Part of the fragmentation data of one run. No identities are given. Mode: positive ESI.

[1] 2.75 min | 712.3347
104.854 11
116.069 21
129.100 10
135.000 14
171.080 11
172.107 10
235.756 12
242.042 11
285.786 9
286.140 100
287.144 20
373.182 13
501.107 12
552.223 10
575.003 9
612.770 11
635.269 12
640.344 11
662.807 10
663.319 12
705.095 10
712.332 10

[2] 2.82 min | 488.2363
102.905 12
143.120 12
159.078 11
171.072 24
177.103 11
180.097 12
185.101 12
187.073 19
205.080 12
228.139 12
256.155 11
260.120 12
284.157 13
299.183 11
302.172 12
312.153 12
318.129 100
319.138 17
331.132 13
367.200 12
438.247 13
457.227 14

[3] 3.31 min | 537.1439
100.018 5
120.079 6
131.992 8
149.067 5
166.086 6
186.074 5
205.017 53
206.020 12
223.027 100
224.032 14
241.038 68
242.044 11
243.039 7
259.048 10
278.058 5
371.081 45
371.127 5
372.083 10
389.085 9
390.095 5
402.164 5
535.271 5

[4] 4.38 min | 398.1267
100.020 9
137.053 10
155.013 9
170.046 10
176.146 9
189.021 64
190.017 9
192.018 9
207.033 100
211.037 9
212.033 13
214.964 11
218.033 10
223.002 15
223.981 9
225.041 31
249.066 12
259.092 9
266.066 10
273.102 9
337.047 14
355.070 12

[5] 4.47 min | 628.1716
96.042 11
104.850 9
120.077 10
149.037 10
209.120 10
246.042 10
262.128 9
287.985 11
315.319 11
316.060 9
327.093 9
357.159 10
360.930 14
367.097 11
387.177 9
437.228 9
438.143 9
439.094 100
440.098 34
456.082 10
457.101 9
474.057 10

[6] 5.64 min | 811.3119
135.005 6
141.846 6
167.036 6
187.127 5
187.241 7
199.929 5
208.023 7
230.879 5
304.342 6
366.997 7
409.163 14
410.188 7
416.789 8
425.137 100
426.140 57
427.135 8
429.914 6
537.122 5
586.927 5
622.288 5
650.999 7
712.142 7

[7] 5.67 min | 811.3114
95.037 4
184.074 10
204.085 5
245.958 4
300.164 4
359.896 4
381.049 4
386.036 4
409.163 6
422.976 4
423.308 5
425.136 100
426.142 13
427.136 15
428.138 6
432.767 5
437.240 4
459.084 4
489.951 5
493.128 4
576.036 5
713.023 4

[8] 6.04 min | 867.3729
137.001 12
170.040 8
203.098 8
294.082 10
384.958 10
396.871 9
408.941 12
410.003 8
432.295 11
437.198 17
438.188 9
453.164 100
453.953 9
454.167 15
454.860 9
455.163 15
456.166 13
564.860 8
626.788 8
668.098 8
672.994 8
701.735 8

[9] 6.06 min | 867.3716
113.127 5
195.038 6
252.994 4
256.987 4
359.311 5
391.464 4
392.995 4
405.931 4
436.085 4
437.185 10
438.238 4
453.167 100
454.171 27
454.847 5
455.164 15
527.787 4
605.539 7
656.989 4
667.527 4
700.150 5
720.062 5
735.890 5

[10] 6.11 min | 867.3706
437.194 3
453.168 100
454.170 28
455.169 12
456.169 3

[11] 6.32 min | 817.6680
91.100 15
107.994 13
115.952 11
124.997 14
184.071 100
185.072 14
207.032 16
315.184 14
339.258 14
340.287 14
438.921 14
466.971 18
496.223 14
507.355 12
530.791 14
597.040 12
631.565 14
644.106 12
652.178 13
675.579 13
712.226 18
784.287 12

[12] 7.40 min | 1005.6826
184.066 8
475.334 8
482.328 9
504.292 8
505.313 9
524.371 100
525.372 47
525.474 9
526.297 13
526.388 8
546.361 8
591.825 8
626.266 11
663.174 11
698.279 8
705.167 9
783.564 9
784.566 8
854.507 8
971.144 9
971.640 12
1001.579 11

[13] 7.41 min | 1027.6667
104.108 16
105.107 11
143.977 12
214.122 12
293.257 14
380.257 12
428.024 11
502.032 11
540.564 12
546.354 100
547.354 44
630.846 12
639.237 14
667.949 17
750.538 10
756.530 11
796.280 10
904.991 13
908.415 12
918.388 12
939.240 11
980.054 12

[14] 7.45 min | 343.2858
80.046 15
88.076 11
107.050 10
121.096 11
135.118 11
170.195 10
184.071 11
185.017 8
200.931 8
201.038 8
213.050 9
239.737 9
252.270 10
253.276 11
264.269 100
265.273 18
282.280 9
293.214 8
296.311 10
297.970 10
306.284 10
327.078 9

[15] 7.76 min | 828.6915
115.025 6
125.004 10
162.121 5
184.073 100
239.244 6
252.261 6
264.270 9
265.272 6
265.311 5
282.271 5
384.381 7
394.368 5
512.199 5
552.615 5
630.624 9
631.617 11
648.625 5
649.633 6
687.630 6
688.638 7
689.641 5
825.646 5

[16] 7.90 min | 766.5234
103.052 12
137.915 11
164.002 29
184.073 100
185.075 21
208.132 11
239.242 11
264.269 11
294.262 11
307.266 12
336.099 11
379.967 11
415.220 11
467.369 23
472.184 12
577.502 20
589.265 12
589.479 21
607.523 15
627.536 35
628.529 12
653.057 13

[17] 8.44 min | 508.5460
111.073 12
124.090 18
130.127 14
154.091 16
155.012 11
167.148 12
184.072 11
201.069 16
206.055 15
226.044 11
236.984 10
246.950 16
255.139 12
256.261 12
257.255 13
286.172 11
340.350 11
391.212 12
427.333 11
451.349 10
452.327 13
508.541 100

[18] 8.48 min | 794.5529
115.074 15
140.065 40
163.105 16
184.073 100
185.080 17
186.077 28
269.220 19
277.234 17
341.302 17
433.325 15
510.288 15
535.433 21
536.435 32
537.441 22
600.513 16
605.550 17
606.553 26
617.511 51
635.518 26
636.522 20
659.437 17
739.497 23

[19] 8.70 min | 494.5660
85.084 17
127.037 14
129.052 14
149.098 16
161.828 16
162.129 12
163.107 14
174.992 12
184.077 18
202.105 11
203.075 16
203.118 13
209.143 12
325.788 12
348.225 12
380.323 13
381.999 16
421.252 14
455.368 13
476.847 18
492.404 16
494.568 100

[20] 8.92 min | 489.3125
105.068 5
120.966 7
130.005 7
157.071 6
184.074 11
202.057 8
232.198 6
238.054 7
245.173 6
297.110 8
317.302 9
328.068 6
363.340 8
371.168 6
372.361 6
397.026 8
412.248 8
412.325 10
413.157 6
438.314 7
485.474 7
489.312 100

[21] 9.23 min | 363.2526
86.093 12
93.899 14
108.076 16
122.030 17
124.999 25
149.023 100
157.076 10
167.043 10
176.061 13
184.074 38
198.081 13
219.131 14
224.880 13
261.130 10
264.267 18
266.272 11
278.337 12
282.187 10
284.204 13
319.152 13
320.144 16
345.330 11

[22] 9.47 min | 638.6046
96.079 15
104.003 14
117.086 16
124.080 18
124.997 14
133.085 16
148.974 20
165.170 15
184.073 48
252.270 15
253.275 21
260.938 14
263.236 18
264.268 100
276.120 15
282.275 14
282.311 16
287.310 22
328.338 14
339.292 16
623.622 16
635.491 16

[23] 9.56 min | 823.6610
86.093 13
184.073 100
185.073 13
264.268 9
303.987 18
305.981 26
306.035 15
307.977 10
423.323 61
424.328 26
425.335 17
441.336 23
442.332 10
508.542 9
523.434 14
630.619 10
639.500 13
756.559 10
759.452 10
763.475 17
764.613 13
765.486 10

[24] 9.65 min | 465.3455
112.108 11
124.995 9
125.910 9
184.082 14
210.152 8
239.174 8
297.239 10
309.230 9
326.300 16
357.173 9
377.292 100
378.300 48
379.306 14
400.382 10
405.293 28
407.285 10
423.298 38
423.359 10
424.294 11
436.898 10
437.168 8
463.418 9

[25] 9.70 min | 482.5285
195.063 10
207.098 16
220.836 10
226.255 30
229.269 13
254.285 39
256.271 11
256.299 11
284.996 12
297.367 12
338.164 13
340.361 12
412.118 17
425.375 15
425.408 12
442.276 13
477.004 11
479.199 12
479.447 10
480.353 14
480.550 100
482.530 42

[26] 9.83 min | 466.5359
116.068 12
183.121 11
184.075 12
187.091 10
188.061 12
196.155 11
242.280 15
254.282 12
263.994 13
266.289 12
272.984 11
317.142 13
324.266 11
342.694 11
359.368 10
368.186 11
395.358 13
410.168 12
425.338 11
426.300 11
464.426 19
466.533 100

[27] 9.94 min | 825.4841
86.097 14
155.012 12
184.073 100
184.094 23
252.267 20
264.267 65
303.983 19
305.981 63
306.983 16
618.622 12
630.624 37
639.497 21
640.505 18
648.631 14
683.580 15
763.482 12
810.677 13
822.555 16
822.638 13
823.587 15
823.622 12
825.480 18

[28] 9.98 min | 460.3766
86.093 8
159.003 7
161.179 10
211.119 7
268.076 8
293.114 7
322.114 8
331.175 8
335.326 8
347.321 8
348.366 11
349.235 9
379.749 10
386.344 7
418.328 44
419.323 10
419.367 10
419.402 7
421.326 7
457.424 8
458.471 9
460.375 100

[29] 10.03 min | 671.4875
133.094 23
135.120 14
148.116 12
151.092 12
157.101 12
165.058 12
186.081 13
198.969 11
264.268 14
280.267 12
282.279 12
283.268 14
293.213 11
339.296 15
340.288 14
398.238 15
481.351 13
528.545 14
667.604 13
668.614 17
669.468 19
671.486 100

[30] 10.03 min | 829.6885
86.097 8
95.084 7
129.168 7
172.216 7
184.073 100
185.077 10
264.269 23
266.250 6
282.279 7
305.980 16
306.985 10
395.197 8
576.374 6
618.633 6
630.622 17
631.636 9
633.639 6
648.634 7
649.630 8
688.619 8
812.517 6
827.702 6

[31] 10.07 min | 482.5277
113.070 11
113.106 17
133.080 11
149.034 12
156.078 16
184.074 13
226.095 13
226.255 11
254.285 20
256.298 13
268.300 12
271.278 13
307.212 12
326.301 15
338.928 15
361.147 16
419.299 17
464.527 12
465.519 23
480.503 20
480.548 100
482.527 60

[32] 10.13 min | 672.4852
87.044 27
107.058 31
107.080 27
135.002 35
146.981 28
178.127 22
204.085 30
245.032 26
245.228 23
259.206 26
266.279 22
268.300 22
319.230 40
335.237 42
336.222 25
375.241 23
407.285 25
449.372 23
527.361 24
616.497 46
670.616 23
672.481 100

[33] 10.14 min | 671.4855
79.053 23
97.100 21
113.085 19
133.101 16
146.977 18
161.082 18
165.111 15
188.109 20
215.150 19
252.270 17
259.202 18
265.273 25
282.257 15
334.260 15
337.270 19
375.252 22
492.337 17
498.323 15
498.359 19
597.481 16
668.970 18
671.484 100

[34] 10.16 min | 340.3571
86.058 9
88.071 8
98.982 10
107.954 11
113.104 9
134.071 10
148.085 10
150.060 11
172.067 9
174.104 9
184.080 9
200.114 7
209.096 7
215.235 7
270.316 7
280.117 9
281.186 8
284.288 9
296.148 9
297.135 11
307.143 11
340.356 100

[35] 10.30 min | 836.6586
91.052 16
145.100 14
146.980 44
184.072 100
258.278 13
268.004 16
326.258 14
564.182 15
577.512 14
650.519 16
656.580 18
702.670 13
723.497 18
743.478 14
773.505 13
774.496 16
775.497 14
778.612 17
780.547 34
782.541 16
833.632 13
836.654 97

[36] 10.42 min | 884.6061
149.992 8
184.073 12
204.099 9
218.870 9
227.029 11
283.019 25
305.983 11
306.033 9
306.979 12
397.980 8
457.301 9
467.371 9
572.482 10
593.359 8
603.532 12
605.580 9
782.568 7
854.048 7
877.503 8
881.565 8
882.704 8
884.609 100

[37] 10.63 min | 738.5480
58.004 8
59.961 10
85.098 8
95.084 8
139.108 8
146.984 8
164.006 17
177.108 8
184.073 68
185.075 16
221.226 9
227.188 8
233.177 8
263.235 7
337.277 11
441.253 9
551.498 8
595.467 11
599.506 15
600.500 10
735.765 8
738.552 100

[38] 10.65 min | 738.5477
122.056 4
146.982 4
155.175 4
162.972 5
164.007 8
184.072 35
185.078 4
186.083 5
189.029 4
277.220 4
299.299 4
491.499 4
565.704 4
577.510 4
599.510 14
633.693 4
671.486 4
676.539 4
682.492 5
735.478 6
735.577 5
738.546 100

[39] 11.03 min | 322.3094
88.901 16
97.051 16
110.055 14
111.079 13
124.119 14
136.104 12
138.089 13
152.101 15
178.019 11
184.882 12
198.943 15
217.132 10
236.195 9
237.113 12
238.102 13
239.122 9
292.298 17
300.146 10
305.143 9
320.170 14
320.332 13
322.312 100

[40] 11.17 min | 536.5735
100.079 14
109.109 12
152.139 14
170.090 16
212.232 12
224.128 13
262.246 14
264.265 13
270.322 14
278.312 14
281.294 28
282.277 73
284.291 31
298.312 13
299.299 29
339.143 13
380.378 12
383.276 14
492.561 13
499.284 13
522.472 13
536.570 100

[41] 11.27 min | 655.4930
91.981 12
97.066 13
144.128 10
149.132 12
168.042 12
264.275 10
314.342 13
317.263 13
326.777 11
371.371 11
373.189 10
376.040 13
466.397 12
510.289 10
520.388 11
560.356 10
560.395 12
588.537 16
588.590 14
589.534 14
591.405 10
655.491 100

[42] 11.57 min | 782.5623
86.095 17
120.967 15
125.095 15
146.981 59
148.087 15
184.070 100
221.216 14
320.869 16
515.328 16
575.506 20
576.592 15
577.514 23
597.486 36
598.490 14
599.500 25
721.474 38
722.476 15
723.496 27
724.499 18
779.550 23
780.550 45
782.565 53

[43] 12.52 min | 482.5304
88.073 8
123.076 8
145.029 7
226.253 8
242.280 10
254.287 42
256.261 8
257.147 8
258.284 22
259.283 9
269.302 8
282.313 8
286.307 13
311.356 8
372.367 8
399.211 8
437.053 7
438.430 8
464.518 23
465.539 7
480.551 100
482.532 73

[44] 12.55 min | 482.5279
87.974 7
133.082 9
162.993 8
165.113 10
195.006 7
227.250 8
228.273 10
230.139 8
254.281 25
256.250 8
256.276 8
258.279 9
282.314 17
287.319 8
292.032 8
323.048 7
412.222 8
439.219 8
464.520 15
465.520 12
480.549 100
482.527 70

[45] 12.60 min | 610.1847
147.066 10
149.045 30
221.083 32
239.096 46
241.092 13
264.270 11
266.998 17
281.052 19
285.011 34
285.306 9
287.007 19
299.062 44
300.065 16
344.973 18
355.071 100
356.069 44
357.071 19
400.986 12
402.978 17
415.039 13
417.040 10
418.999 24

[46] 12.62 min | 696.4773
119.086 8
145.995 10
146.984 12
147.087 9
176.093 11
197.930 9
205.193 8
226.957 10
241.201 10
273.187 11
369.324 9
383.337 8
388.127 9
443.794 10
560.398 12
560.503 100
561.504 78
561.605 11
562.510 19
563.622 9
693.643 12
694.628 26

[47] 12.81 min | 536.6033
82.065 8
104.010 8
107.099 6
121.109 6
138.908 7
240.262 6
252.264 10
252.307 6
253.261 6
254.285 10
264.269 100
265.271 31
269.192 6
270.305 6
281.296 10
282.277 29
284.297 10
327.198 6
327.353 6
424.790 6
520.505 10
536.606 37

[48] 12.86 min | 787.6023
124.086 10
124.997 11
126.102 9
146.978 11
171.098 10
184.072 100
211.110 13
237.118 10
261.833 10
280.033 12
350.074 10
433.017 10
482.982 11
502.378 11
522.378 10
649.625 10
701.627 9
733.511 10
747.489 10
783.554 14
785.587 11
787.610 35

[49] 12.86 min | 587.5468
126.969 11
135.083 13
139.093 14
158.962 16
216.926 9
230.036 11
246.927 14
250.165 14
274.917 18
295.893 15
301.804 10
304.219 11
307.313 11
315.133 15
330.928 13
428.347 11
445.361 10
571.315 10
584.603 11
585.537 18
585.601 17
587.549 100

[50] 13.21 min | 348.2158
83.063 14
148.085 24
149.092 12
165.111 54
167.098 12
171.107 13
172.086 15
174.106 14
178.001 11
189.114 38
190.093 11
190.113 11
191.091 16
206.140 100
209.129 12
228.028 12
230.140 38
231.125 11
232.129 12
248.151 74
249.150 14
258.874 11

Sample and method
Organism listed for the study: Homo sapiens
Acquired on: maXis
Preparation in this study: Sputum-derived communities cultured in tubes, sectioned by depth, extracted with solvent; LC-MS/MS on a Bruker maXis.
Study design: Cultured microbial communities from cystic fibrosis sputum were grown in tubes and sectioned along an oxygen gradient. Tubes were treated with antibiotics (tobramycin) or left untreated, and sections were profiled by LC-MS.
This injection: material: sputum culture section; treatment: tobramycin
Study: 3D WinCF Tubes
Tags: cystic fibrosis
